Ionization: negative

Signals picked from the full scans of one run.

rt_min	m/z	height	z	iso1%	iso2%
5.08	146.939	9.1e0	-	-	-
5.10	178.843	1.4e1	-	-	-
5.10	320.743	9.1e0	-	-	-
5.12	535.311	1.9e1	-	-	-
5.12	246.936	1.6e1	-	-	-
5.12	577.157	6.1e0	-	-	-
5.12	235.820	5.0e0	-	-	-
5.15	176.840	1.3e1	-	-	-
5.17	577.157	6.1e0	-	-	-
5.19	259.816	7.6e0	-	-	-
5.20	306.784	1.7e1	-	-	-
5.20	115.919	1.6e1	-	-	-
5.20	243.852	9.1e0	-	-	-
5.20	218.829	8.1e0	-	-	-
5.22	146.894	2.3e1	-	-	-
5.24	731.206	2.1e1	-	-	-
5.24	148.901	1.5e1	-	-	-
5.24	100.933	1.0e1	-	-	-
5.25	246.932	1.3e1	-	-	-
5.27	307.853	8.9e0	-	-	-
5.29	190.885	9.1e0	-	-	-
5.32	132.862	5.1e0	-	-	-
5.34	137.006	1.6e1	-	-	-
5.34	192.889	9.1e0	-	-	-
5.34	103.924	7.1e0	-	-	-
5.36	615.207	1.3e1	-	-	-
5.37	146.936	1.1e1	-	-	-
5.39	308.783	1.0e1	-	-	-
5.39	184.889	8.1e0	-	-	-
5.41	362.717	8.1e0	-	-	-
5.42	102.947	1.9e1	-	-	-
5.42	103.921	1.0e1	-	-	-
5.44	142.897	1.8e1	-	-	-
5.44	681.360	1.2e1	-	-	-
5.48	247.933	1.4e1	-	-	-
5.49	246.934	1.9e1	-	-	-
5.49	102.940	1.2e1	-	-	-
5.49	117.925	8.1e0	-	-	-
5.51	308.780	1.4e1	-	-	-
5.51	177.857	5.9e0	-	-	-
5.54	100.932	1.2e1	-	-	-
5.58	246.930	1.7e1	-	-	-
5.58	259.830	8.1e0	-	-	-
5.58	190.926	7.6e0	-	-	-
5.58	401.792	6.1e0	-	-	-
5.59	187.882	1.2e1	-	-	-
5.59	217.824	1.1e1	-	-	-
5.63	184.890	8.1e0	-	-	-
5.68	242.858	8.7e0	-	-	-
5.70	103.920	1.2e1	-	-	-
5.71	248.934	1.7e1	-	-	-
5.73	140.899	1.9e1	-	-	-
5.73	180.841	9.1e0	-	-	-
5.73	136.890	8.1e0	-	-	-
5.73	248.848	5.1e0	-	-	-
5.75	137.008	1.8e1	-	-	-
5.75	189.887	9.5e0	-	-	-
5.75	200.893	8.1e0	-	-	-
5.76	190.926	6.1e0	-	-	-
5.76	329.742	6.1e0	-	-	-
5.78	250.938	1.6e1	-	-	-
5.78	305.779	1.5e1	-	-	-
5.78	246.856	1.3e1	-	-	-
5.78	319.749	5.5e0	-	-	-
5.78	268.868	3.0e0	-	-	-
5.80	305.789	1.6e1	-	-	-
5.80	178.846	1.3e1	-	-	-
5.80	103.923	6.1e0	-	-	-
5.82	190.886	1.7e1	-	-	-
5.82	102.953	1.7e1	-	-	-
5.82	246.935	1.5e1	-	-	-
5.83	521.322	1.9e1	-	-	-
5.83	250.938	1.6e1	-	-	-
5.83	148.897	1.3e1	-	-	-
5.83	270.854	6.1e0	-	-	-
5.83	221.833	5.1e0	-	-	-
5.85	145.898	1.5e1	-	-	-
5.85	258.820	1.3e1	-	-	-
5.87	117.924	8.6e0	-	-	-
5.88	163.895	8.1e0	-	-	-
5.90	174.866	1.4e1	-	-	-
5.92	250.940	1.4e1	-	-	-
5.92	299.791	1.0e1	-	-	-
5.95	297.805	5.3e0	-	-	-
5.97	521.328	1.8e1	-	-	-
6.00	200.886	1.1e1	-	-	-
6.00	101.967	9.1e0	-	-	-
6.00	134.865	7.4e0	-	-	-
6.04	117.924	1.0e1	-	-	-
6.05	146.934	1.5e1	-	-	-
6.05	103.921	1.1e1	-	-	-
6.05	221.841	7.1e0	-	-	-
6.07	320.744	6.8e0	-	-	-
6.09	178.848	1.7e1	-	-	-
6.09	148.901	9.6e0	-	-	-
6.12	102.951	1.8e1	-	-	-
6.12	559.298	8.1e0	-	-	-
6.14	145.897	1.3e1	-	-	-
6.14	114.931	7.1e0	-	-	-
6.16	148.897	1.9e1	-	-	-
6.17	248.931	1.8e1	-	-	-
6.19	304.781	1.9e1	-	-	-
6.19	200.889	1.1e1	-	-	-
6.19	176.836	6.1e0	-	-	-
6.21	543.313	1.7e1	-	-	-
6.21	521.327	8.1e0	-	-	-
6.22	178.843	2.1e1	-	-	-
6.22	200.892	1.3e1	-	-	-
6.22	184.887	1.2e1	-	-	-
6.22	615.308	9.1e0	-	-	-
6.22	270.857	8.1e0	-	-	-
6.24	244.854	1.3e1	-	-	-
6.24	247.933	1.2e1	-	-	-
6.24	220.823	8.1e0	-	-	-
6.26	187.885	1.2e1	-	-	-
6.26	247.941	1.2e1	-	-	-
6.26	134.867	4.1e0	-	-	-
6.31	563.347	6.1e0	-	-	-
6.33	528.704	5.1e0	-	-	-
6.34	132.865	5.1e0	-	-	-
6.36	641.121	1.7e1	-	-	-
6.39	163.890	6.2e0	-	-	-
6.39	541.285	5.1e0	-	-	-
6.41	259.820	9.8e0	-	-	-
6.43	137.006	1.9e1	-	-	-
6.43	307.777	1.2e1	-	-	-
6.43	290.774	7.1e0	-	-	-
6.46	145.897	1.7e1	-	-	-
6.46	222.824	7.9e0	-	-	-
6.48	146.939	1.5e1	-	-	-
6.48	100.934	1.1e1	-	-	-
6.48	218.820	8.1e0	-	-	-
6.48	245.812	6.1e0	-	-	-
6.50	362.721	1.1e1	-	-	-
6.50	429.788	7.1e0	-	-	-
6.50	132.870	5.1e0	-	-	-
6.53	202.893	1.1e1	-	-	-
6.55	102.946	1.8e1	-	-	-
6.55	306.782	1.5e1	-	-	-
6.55	260.819	1.1e1	-	-	-
6.56	102.963	5.1e0	-	-	-
6.56	506.643	4.1e0	-	-	-
6.58	225.109	1.8e1	-	-	-
6.58	178.842	1.8e1	-	-	-
6.58	100.930	1.2e1	-	-	-
6.58	190.887	1.1e1	-	-	-
6.58	598.630	3.0e0	-	-	-
6.60	174.863	1.4e1	-	-	-
6.60	244.856	1.2e1	-	-	-
6.60	401.814	5.1e0	-	-	-
6.60	316.867	5.1e0	-	-	-
6.60	457.776	4.1e0	-	-	-
6.60	123.898	3.0e0	-	-	-
6.62	585.318	2.1e1	-	-	-
6.63	188.889	1.4e1	-	-	-
6.63	246.931	1.3e1	-	-	-
6.63	134.863	3.0e0	-	-	-
6.65	184.892	1.0e1	-	-	-
6.65	103.918	8.1e0	-	-	-
6.65	188.878	7.1e0	-	-	-
6.67	144.897	2.2e1	-	-	-
6.67	145.901	1.7e1	-	-	-
6.67	260.826	1.3e1	-	-	-
6.67	530.730	3.0e0	-	-	-
6.68	543.304	1.1e1	-	-	-
6.68	163.891	9.1e0	-	-	-
6.68	101.962	6.1e0	-	-	-
6.68	300.775	6.0e0	-	-	-
6.68	542.594	3.0e0	-	-	-
6.70	262.814	1.3e1	-	-	-
6.72	243.861	9.1e0	-	-	-
6.75	250.938	1.4e1	-	-	-
6.75	187.884	1.2e1	-	-	-
6.75	186.884	7.1e0	-	-	-
6.75	855.283	7.1e0	-	-	-
6.75	238.871	5.1e0	-	-	-
6.77	319.760	1.4e1	-	-	-
6.77	394.807	4.1e0	-	-	-
6.79	248.943	1.5e1	-	-	-
6.79	220.825	7.4e0	-	-	-
6.80	115.919	2.1e1	-	-	-
6.80	140.900	2.1e1	-	-	-
6.80	176.845	1.4e1	-	-	-
6.80	256.820	1.0e1	-	-	-
6.80	132.869	4.1e0	-	-	-
6.82	178.841	1.6e1	-	-	-
6.82	558.640	5.1e0	-	-	-
6.85	100.931	1.4e1	-	-	-
6.85	749.349	3.4e0	-	-	-
6.87	200.891	1.5e1	-	-	-
6.87	242.859	7.7e0	-	-	-
6.87	543.315	7.1e0	-	-	-
6.87	632.641	4.1e0	-	-	-
6.89	473.644	4.1e0	-	-	-
6.90	247.933	1.1e1	-	-	-
6.90	134.891	9.1e0	-	-	-
6.92	302.782	2.0e1	-	-	-
6.92	189.887	1.0e1	-	-	-
6.92	163.885	9.1e0	-	-	-
6.92	104.930	4.4e0	-	-	-
